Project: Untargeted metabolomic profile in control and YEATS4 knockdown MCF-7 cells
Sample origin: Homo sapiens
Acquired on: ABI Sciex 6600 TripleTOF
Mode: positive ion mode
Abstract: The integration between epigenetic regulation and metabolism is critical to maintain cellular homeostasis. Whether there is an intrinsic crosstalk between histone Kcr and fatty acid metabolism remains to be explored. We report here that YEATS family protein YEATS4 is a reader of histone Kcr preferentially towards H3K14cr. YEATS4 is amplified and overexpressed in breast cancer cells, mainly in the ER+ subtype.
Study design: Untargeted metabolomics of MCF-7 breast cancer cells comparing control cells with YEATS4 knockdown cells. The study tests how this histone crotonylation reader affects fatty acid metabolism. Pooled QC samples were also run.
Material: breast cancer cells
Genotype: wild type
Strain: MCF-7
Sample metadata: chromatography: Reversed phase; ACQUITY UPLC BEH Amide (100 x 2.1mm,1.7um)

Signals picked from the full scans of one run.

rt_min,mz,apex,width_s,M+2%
2.23,263.095,1.2e4,10,-
2.23,698.499,3.9e3,6,-
2.23,674.500,2.9e3,3,-
2.23,790.591,2.8e3,3,-
2.23,549.513,1.8e3,5,-
2.23,539.298,1.4e3,6,-
2.23,532.460,1.3e3,7,-
2.24,279.169,7.3e3,37,-
2.24,664.519,6.2e3,4,-
2.24,328.224,5.1e3,8,-
2.24,84.046,3.2e3,15,-
2.24,622.432,3.1e3,6,-
2.24,146.064,2.3e3,17,-
2.24,83.063,2.3e3,5,-
2.24,204.093,1.8e3,5,-
2.24,796.572,1.5e3,6,-
2.24,247.102,1.4e3,12,-
2.24,579.288,1.4e3,4,-
2.24,250.135,1.3e3,3,-
2.25,175.092,6.3e3,20,-
2.25,662.503,6.0e3,4,-
2.25,651.507,5.2e3,3,-
2.25,186.227,5.0e3,4,-
2.25,235.127,3.7e3,5,-
2.25,157.081,3.1e3,20,-
2.25,530.443,2.8e3,5,-
2.25,113.049,2.0e3,17,-
2.25,273.101,2.0e3,5,-
2.25,98.074,1.9e3,8,-
2.25,101.074,1.5e3,18,-
2.25,247.105,1.5e3,7,-
2.25,203.088,1.3e3,19,-
2.25,180.094,1.3e3,5,-
2.26,310.213,2.9e3,28,-
2.26,798.595,1.9e3,9,-
2.26,802.628,1.6e3,6,-
2.27,533.306,4.9e3,4,-
2.27,244.272,4.2e3,3,-
2.27,511.323,3.6e3,4,-
2.27,504.424,2.6e3,6,-
2.27,493.310,1.8e3,5,-
2.29,482.439,2.6e3,6,-
2.29,120.084,1.4e3,41,-
2.30,502.410,1.2e4,5,-
2.30,130.069,1.1e4,19,-
2.30,318.314,1.0e4,5,-
2.30,774.597,4.9e3,4,-
2.30,208.053,3.2e3,6,-
2.30,158.065,2.8e3,20,-
2.30,82.054,2.2e3,20,-
2.30,337.286,1.4e3,4,-
2.31,776.613,8.5e3,4,17
2.31,137.050,6.0e3,4,-
2.31,266.098,4.5e3,17,-
2.31,550.372,2.3e3,6,17
2.31,305.097,2.2e3,6,-
2.31,564.390,1.4e3,5,-
2.31,126.070,1.3e3,6,-
2.32,472.361,5.5e3,6,-
2.32,313.286,3.3e3,3,-
2.32,456.423,2.0e3,6,-
2.32,258.117,1.9e3,4,-
2.32,342.315,1.3e3,3,-
2.34,748.582,1.1e4,4,-
2.34,454.408,9.9e3,6,-
2.34,676.484,4.7e3,4,-
2.34,258.120,2.0e3,8,-
2.34,770.561,1.8e3,3,-
2.34,257.268,1.8e3,4,-
2.34,751.601,1.7e3,5,-
2.35,311.270,5.9e3,3,-
2.35,474.377,4.3e3,5,18
2.35,505.273,1.9e3,3,-
2.35,212.172,1.6e3,8,-
2.36,448.360,6.7e3,5,-
2.36,186.228,3.4e3,3,-
2.36,539.297,3.1e3,3,-
2.36,440.390,3.1e3,6,-
2.36,524.355,2.9e3,5,-
2.36,557.310,2.9e3,4,-
2.36,450.373,2.7e3,8,-
2.36,132.048,2.6e3,7,-
2.36,579.294,2.4e3,3,-
2.36,237.205,2.2e3,34,-
2.36,359.251,2.1e3,3,-
2.36,452.391,1.9e3,7,-
2.36,265.012,1.5e3,15,-
2.36,442.405,1.5e3,6,-
2.36,385.287,1.3e3,3,-
2.37,353.201,6.9e3,6,-
2.37,650.466,6.7e3,4,10
2.37,450.377,2.6e3,7,-
2.37,464.404,1.9e3,9,-
2.37,522.340,1.5e3,6,-
2.37,369.175,1.4e3,6,-
2.39,648.451,3.9e3,4,-
2.39,722.563,3.4e3,4,-
2.39,268.114,1.6e3,17,-
2.39,369.361,1.6e3,4,-
2.40,452.241,2.9e3,3,-
2.40,446.344,2.8e3,5,-
2.40,474.221,1.8e3,3,-
2.40,313.165,1.5e3,3,-
2.40,190.060,1.4e3,6,-
2.41,218.100,7.4e3,18,-
2.41,145.080,6.5e3,22,-
2.41,493.314,2.8e3,3,-
2.41,833.688,2.4e3,6,-
2.41,239.098,1.9e3,17,-
2.41,138.060,1.8e3,4,-
2.41,805.656,1.5e3,6,-
2.42,529.379,1.2e4,5,11
2.42,193.115,5.2e3,8,-
2.42,167.087,4.9e3,27,-
2.42,511.325,2.7e3,3,-
2.42,533.306,2.4e3,3,-
2.42,510.471,2.0e3,3,-
2.42,339.302,1.7e3,3,-
2.42,538.373,1.7e3,6,-
2.42,327.021,1.5e3,27,-
2.42,490.421,1.3e3,5,-
2.43,412.359,9.9e3,5,-
2.43,217.115,3.4e3,32,-
2.43,343.309,2.5e3,5,-
2.44,504.423,2.3e3,4,-
2.45,502.409,1.0e4,3,-
2.45,170.098,8.3e3,7,-
2.45,98.978,6.1e3,17,-
2.45,110.074,4.8e3,8,-
2.45,422.343,2.6e3,5,-
2.45,482.439,2.2e3,2,-
2.47,462.388,3.6e3,8,-
2.47,501.344,3.4e3,5,-
2.47,309.137,3.2e3,5,-
2.47,140.006,2.0e3,14,-
2.48,166.077,8.2e3,4,-
2.48,705.618,6.8e3,7,-
2.48,472.359,4.7e3,3,-
2.48,328.224,2.8e3,10,-
2.48,727.601,1.9e3,9,-
2.49,386.341,1.3e4,5,7
2.49,454.407,7.0e3,3,-
2.49,386.057,6.5e3,6,-
2.49,71.953,1.9e3,15,-
2.49,280.172,1.5e3,4,-
2.50,474.376,5.5e3,4,-
2.50,448.369,4.5e3,4,-
2.50,521.115,2.8e3,6,-
2.50,450.382,2.2e3,5,-
2.50,442.406,1.5e3,3,-
2.50,798.541,1.5e3,7,-
2.50,699.569,1.3e3,8,-
2.50,452.390,1.2e3,4,-
2.51,109.053,8.6e3,5,-
2.51,677.588,5.0e3,5,-
2.51,135.656,5.0e3,6,-
2.51,158.048,3.2e3,4,-
2.51,458.355,2.6e3,5,-
2.51,440.392,2.5e3,4,-
2.51,384.326,2.2e3,6,-
2.51,282.081,2.0e3,4,-
2.51,524.357,1.7e3,4,-
2.52,729.619,3.1e3,8,-
2.52,446.340,2.0e3,3,-
2.52,612.209,1.7e3,20,-
2.52,453.359,1.7e3,9,-
2.52,522.339,1.5e3,4,-
2.52,419.332,1.4e3,28,-
2.52,396.329,1.3e3,5,-
2.53,725.590,6.8e3,5,-
2.53,271.127,4.3e3,4,-
2.53,456.339,3.9e3,4,-
2.53,319.012,2.6e3,4,-
2.53,126.070,1.3e3,7,-
2.53,751.602,1.3e3,6,-
2.54,725.585,1.2e4,5,-
2.54,723.571,8.5e3,4,-
2.54,392.306,6.8e3,6,-
2.54,697.555,2.9e3,4,-
2.54,741.560,2.7e3,4,-
2.54,94.042,2.2e3,6,-
2.54,739.542,2.0e3,6,-
2.54,345.145,1.9e3,3,-
2.54,563.095,1.3e3,3,-
2.54,347.012,1.3e3,4,-
2.55,414.373,1.2e4,3,-
2.55,424.359,1.2e4,3,-
2.55,432.342,5.9e3,4,-
2.55,833.691,3.7e3,3,-
2.55,343.309,3.4e3,3,-
2.55,267.070,2.8e3,3,-
2.55,353.200,2.7e3,3,-
2.55,325.029,1.6e3,4,-
2.55,376.972,1.4e3,4,-
2.56,506.381,1.2e4,3,-
2.56,412.358,9.9e3,3,-
2.56,422.358,9.4e3,5,-
2.56,805.657,2.4e3,3,-
2.56,678.535,2.2e3,4,-
2.56,210.192,1.7e3,3,-
